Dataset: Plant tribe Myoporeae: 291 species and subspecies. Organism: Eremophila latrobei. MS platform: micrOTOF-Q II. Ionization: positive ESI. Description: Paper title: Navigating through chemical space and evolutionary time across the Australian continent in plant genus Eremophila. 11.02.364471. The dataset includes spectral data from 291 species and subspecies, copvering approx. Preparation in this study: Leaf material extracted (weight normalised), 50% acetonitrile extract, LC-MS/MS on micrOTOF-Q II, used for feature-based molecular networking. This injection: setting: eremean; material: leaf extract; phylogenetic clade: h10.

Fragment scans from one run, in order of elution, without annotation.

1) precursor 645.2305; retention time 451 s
big peaks [>50%]: 121.0274, 283.0807 | mid-size peaks [15-50%]: 137.0598, 139.0396, 265.0725, 327.1602 | small peaks [<15%]: 145.0539, 284.0811, 284.1209, 285.0950

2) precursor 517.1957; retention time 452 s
big peaks [>50%]: 151.0754, 175.0750, 207.0643 | mid-size peaks [15-50%]: 152.0773, 187.0715, 325.1447, 369.1200 | small peaks [<15%]: 208.0686, 306.1398, 337.1411

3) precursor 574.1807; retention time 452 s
big peaks [>50%]: 207.0667 | mid-size peaks [15-50%]: 208.0663 | small peaks [<15%]: 118.0630, 175.0397, 190.1124, 206.0807, 351.1070, 369.1217, 370.1227

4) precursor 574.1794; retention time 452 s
big peaks [>50%]: 207.0661 | mid-size peaks [15-50%]: 206.0827 | small peaks [<15%]: 118.0662, 147.0403, 175.0410, 208.0682, 351.1088, 369.1171, 370.1197

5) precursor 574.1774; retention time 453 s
big peaks [>50%]: 207.0654 | mid-size peaks [15-50%]: 206.0803 | small peaks [<15%]: 118.0643, 147.0396, 175.0342, 188.0803, 208.0702, 351.1077, 369.1201, 370.1195

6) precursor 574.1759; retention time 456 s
big peaks [>50%]: 207.0663 | mid-size peaks [15-50%]: 206.0830 | small peaks [<15%]: 118.0611, 175.0383, 208.0688, 209.0712, 225.0696, 351.1085, 369.1191, 369.1762

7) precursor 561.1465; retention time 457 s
big peaks [>50%]: 207.0667 | mid-size peaks [15-50%]: 175.0375, 208.0694 | small peaks [<15%]: 163.0338, 203.1039

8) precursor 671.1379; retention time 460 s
big peaks [>50%]: 207.0661 | mid-size peaks [15-50%]: 208.0710, 369.1103 | small peaks [<15%]: 175.0358, 303.0495, 351.1084, 370.1174

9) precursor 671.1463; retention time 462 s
big peaks [>50%]: 207.0647 | mid-size peaks [15-50%]: 208.0702 | small peaks [<15%]: 209.0735, 247.1311, 303.0566, 304.0805, 351.1003, 369.1335, 370.1267

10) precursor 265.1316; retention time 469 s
big peaks [>50%]: 91.0548, 119.0847 | mid-size peaks [15-50%]: 105.0707, 107.0481, 117.0691, 121.0642, 129.0685, 131.0847, 145.0658, 147.0795

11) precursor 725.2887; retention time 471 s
big peaks [>50%]: 167.0333, 207.0658, 321.0999 | mid-size peaks [15-50%]: 97.0308, 207.1348, 322.1053, 339.1099 | small peaks [<15%]: 208.0704, 225.1531, 303.0829

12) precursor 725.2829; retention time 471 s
big peaks [>50%]: 167.0330, 207.0651, 321.0975 | mid-size peaks [15-50%]: 97.0295, 339.1066 | small peaks [<15%]: 168.0359, 207.1373, 275.0906, 322.1007, 340.1227
